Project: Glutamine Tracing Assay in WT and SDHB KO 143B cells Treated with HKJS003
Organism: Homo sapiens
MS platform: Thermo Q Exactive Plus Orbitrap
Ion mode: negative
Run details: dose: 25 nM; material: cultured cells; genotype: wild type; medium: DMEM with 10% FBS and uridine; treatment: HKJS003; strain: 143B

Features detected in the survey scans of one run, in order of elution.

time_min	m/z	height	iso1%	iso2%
4.36	106.036	1.2e5	-	-
4.36	144.019	1.0e5	-	-
4.36	118.004	9.5e4	-	-
4.36	135.038	8.8e4	-	-
4.36	238.085	7.5e4	-	-
4.36	271.095	7.5e4	-	-
4.36	141.020	7.3e4	-	-
4.36	189.041	7.1e4	-	-
4.36	239.069	6.9e4	-	-
4.36	189.089	6.5e4	-	-
4.36	83.032	6.2e4	-	-
4.36	124.039	6.1e4	-	-
4.36	124.014	5.8e4	-	-
4.36	149.071	5.8e4	-	-
4.36	226.085	5.8e4	-	-
4.36	182.056	5.7e4	-	-
4.36	245.116	5.3e4	-	-
4.36	280.096	5.0e4	-	-
4.38	117.020	2.4e5	-	-
4.38	172.051	1.1e5	-	-
4.38	277.018	9.5e4	9	-
4.38	132.011	9.1e4	-	-
4.38	219.089	8.8e4	-	-
4.38	141.066	8.6e4	-	-
4.38	136.014	8.0e4	-	-
4.38	139.014	7.8e4	-	-
4.38	153.066	6.7e4	-	-
4.38	136.040	6.1e4	-	-
4.38	91.039	5.8e4	-	-
4.38	174.041	5.6e4	-	-
4.38	151.070	5.6e4	-	-
4.45	110.975	1.4e5	-	-
4.45	144.029	1.0e5	-	-
4.45	254.080	7.7e4	-	-
4.45	169.086	7.1e4	-	-
4.45	186.157	5.3e4	-	-
4.48	197.083	1.3e5	-	-
4.48	106.043	1.1e5	-	-
4.48	144.020	1.0e5	-	-
4.48	217.073	1.0e5	-	-
4.48	282.103	1.0e5	-	-
4.48	187.073	9.7e4	-	-
4.48	207.088	8.9e4	-	-
4.48	197.058	8.4e4	-	-
4.48	214.110	8.1e4	-	-
4.48	106.048	8.0e4	-	-
4.48	218.088	7.5e4	-	-
4.48	150.001	6.7e4	-	-
4.48	174.041	6.7e4	-	-
4.48	122.054	6.5e4	-	-
4.48	170.072	6.2e4	-	-
4.48	131.061	6.1e4	-	-
4.48	119.048	6.1e4	-	-
4.48	285.111	5.8e4	-	-
4.48	256.095	5.7e4	-	-
4.48	218.207	5.3e4	-	-
4.48	308.127	5.1e4	-	-
4.48	516.264	5.2e4	-	-
4.50	117.020	2.7e5	-	-
4.50	438.218	1.9e5	21	-
4.50	122.071	1.3e5	-	-
4.50	530.280	1.2e5	-	-
4.50	109.003	1.2e5	-	-
4.50	445.201	1.1e5	22	-
4.50	187.081	1.0e5	-	-
4.50	215.069	8.4e4	-	-
4.50	180.041	8.3e4	-	-
4.50	220.084	7.8e4	-	-
4.50	400.055	6.6e4	-	-
4.50	145.086	6.5e4	-	-
4.50	283.096	5.1e4	-	-
4.52	459.197	2.4e5	23	-
4.52	318.029	2.0e5	12	-
4.52	544.296	9.5e4	33	-
4.52	244.100	7.9e4	-	-
4.52	481.179	6.5e4	-	-
4.53	256.059	7.9e4	-	-
4.55	322.078	2.6e5	-	-
4.55	219.101	1.4e5	-	-
4.55	168.066	1.3e5	-	-
4.55	133.065	6.8e4	-	-
4.55	139.975	6.5e4	-	-
4.55	278.042	5.2e4	-	-
4.55	321.081	7.4e4	-	-
4.57	303.081	2.6e5	-	-
4.57	117.020	2.0e5	-	-
4.57	228.127	1.0e5	-	-
4.57	126.055	7.8e4	-	-
4.57	103.034	6.5e4	-	-
4.57	153.091	6.5e4	-	-
4.57	168.041	6.4e4	-	-
4.57	139.014	5.9e4	-	-
4.57	183.139	5.5e4	-	-
4.58	558.311	6.6e4	-	-
4.60	262.068	1.7e5	-	-
4.60	94.040	9.5e4	-	-
4.60	392.069	8.2e4	-	-
4.60	130.094	7.9e4	-	-
4.60	169.123	7.2e4	-	-
4.60	139.062	6.9e4	-	-
